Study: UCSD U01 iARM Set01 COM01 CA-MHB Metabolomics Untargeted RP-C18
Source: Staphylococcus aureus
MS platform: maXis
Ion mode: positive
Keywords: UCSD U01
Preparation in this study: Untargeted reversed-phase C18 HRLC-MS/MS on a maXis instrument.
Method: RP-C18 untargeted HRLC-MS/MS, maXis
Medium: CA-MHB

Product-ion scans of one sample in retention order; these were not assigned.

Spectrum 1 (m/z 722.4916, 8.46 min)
685.440,100
607.393,45
551.325,44
663.452,34
495.267,30
686.444,20
608.397,18
664.457,17
719.498,15
719.997,15

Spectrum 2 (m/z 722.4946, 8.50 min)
685.438,100
607.395,39
551.329,35
663.453,33
495.265,27
686.435,20
664.454,16
608.399,15
552.332,12
496.268,11

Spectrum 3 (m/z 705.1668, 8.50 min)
607.395,100
663.455,95
551.333,88
495.264,71
608.395,40
664.456,32
356.070,20
355.069,20
175.134,19
552.334,17

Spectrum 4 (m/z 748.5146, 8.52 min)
748.517,100
99.083,6
157.127,6
495.265,5
607.397,4
551.320,4
664.449,3

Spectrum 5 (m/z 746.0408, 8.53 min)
157.128,100
215.168,39
495.265,32
607.396,29
117.097,28

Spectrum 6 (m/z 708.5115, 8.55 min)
706.487,100
706.151,75
706.819,62
607.394,47
551.329,27
663.456,27
495.264,25
705.471,20
608.395,16
664.454,16

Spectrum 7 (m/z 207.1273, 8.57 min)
148.091,100
165.118,42
124.092,30
83.067,21
166.103,9
150.070,5

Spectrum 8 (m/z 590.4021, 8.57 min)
590.400,100
587.550,62
588.554,31
588.390,7

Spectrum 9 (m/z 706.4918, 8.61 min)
706.487,100
355.073,16
551.332,12
663.459,12
356.078,11
495.264,10
607.390,9
117.097,7
704.973,7
704.474,7

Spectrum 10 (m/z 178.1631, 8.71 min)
149.124,100
178.162,39
148.116,15
150.129,7
134.098,6
135.109,6
94.903,4

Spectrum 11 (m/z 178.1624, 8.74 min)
149.124,100
178.162,47
148.114,12
135.109,9
150.128,7
134.102,7
162.131,5

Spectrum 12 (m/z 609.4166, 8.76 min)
609.415,100
117.096,7

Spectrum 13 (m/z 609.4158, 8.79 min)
609.416,100
117.095,5
190.907,3
107.968,3
87.048,2
175.139,2

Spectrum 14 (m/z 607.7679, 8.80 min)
605.414,100
117.094,58
175.135,44
429.280,37
186.125,33
82.952,31

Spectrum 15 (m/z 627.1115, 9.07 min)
624.035,100
356.077,28
117.097,27
355.075,22
542.020,18
623.033,17
175.139,16
223.070,15
233.174,12
625.038,11

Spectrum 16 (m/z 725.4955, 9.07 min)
725.502,100
117.095,12
313.199,7
175.137,7
186.125,7
685.432,7

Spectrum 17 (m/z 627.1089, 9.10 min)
624.030,100
117.096,52
355.074,44
175.137,27
389.256,25
233.174,24
225.049,22
81.035,21
447.298,19
313.202,19

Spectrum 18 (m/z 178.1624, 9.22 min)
149.123,100
178.163,43
148.116,12
150.126,10
134.101,9
135.108,6

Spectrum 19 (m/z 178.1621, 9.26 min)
149.124,100
178.163,58
148.117,18
135.109,7
134.098,6
136.114,5
150.128,5

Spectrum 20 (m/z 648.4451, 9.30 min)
608.421,100
648.445,52
609.427,36
117.094,7
646.929,5
175.138,4
610.414,3
646.428,3

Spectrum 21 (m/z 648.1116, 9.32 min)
648.109,100
608.418,40
609.426,18
175.139,6
646.439,5
610.423,4
233.182,3
117.097,3
291.223,3

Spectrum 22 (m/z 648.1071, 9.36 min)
648.109,100
608.421,6
117.095,6
175.136,3
646.421,3
81.035,3
331.212,2
609.425,2
389.252,2
190.907,2

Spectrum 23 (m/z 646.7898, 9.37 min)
117.095,100
608.419,71
233.179,46
389.250,41
291.219,34
175.136,33
215.146,32
409.275,32

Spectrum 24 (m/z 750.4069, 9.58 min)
709.379,100
711.381,51
710.384,47
712.383,17
226.954,16
216.926,13
158.965,6
218.927,5
711.318,5
713.383,5

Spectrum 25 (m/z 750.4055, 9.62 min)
709.382,100
711.381,56
710.384,49
712.382,16
226.952,7
216.927,5
713.390,4
711.304,3

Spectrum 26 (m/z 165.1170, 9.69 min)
124.091,100
107.065,65
83.065,11
148.091,8
165.114,7
105.050,6
66.034,5
108.070,5
125.093,5
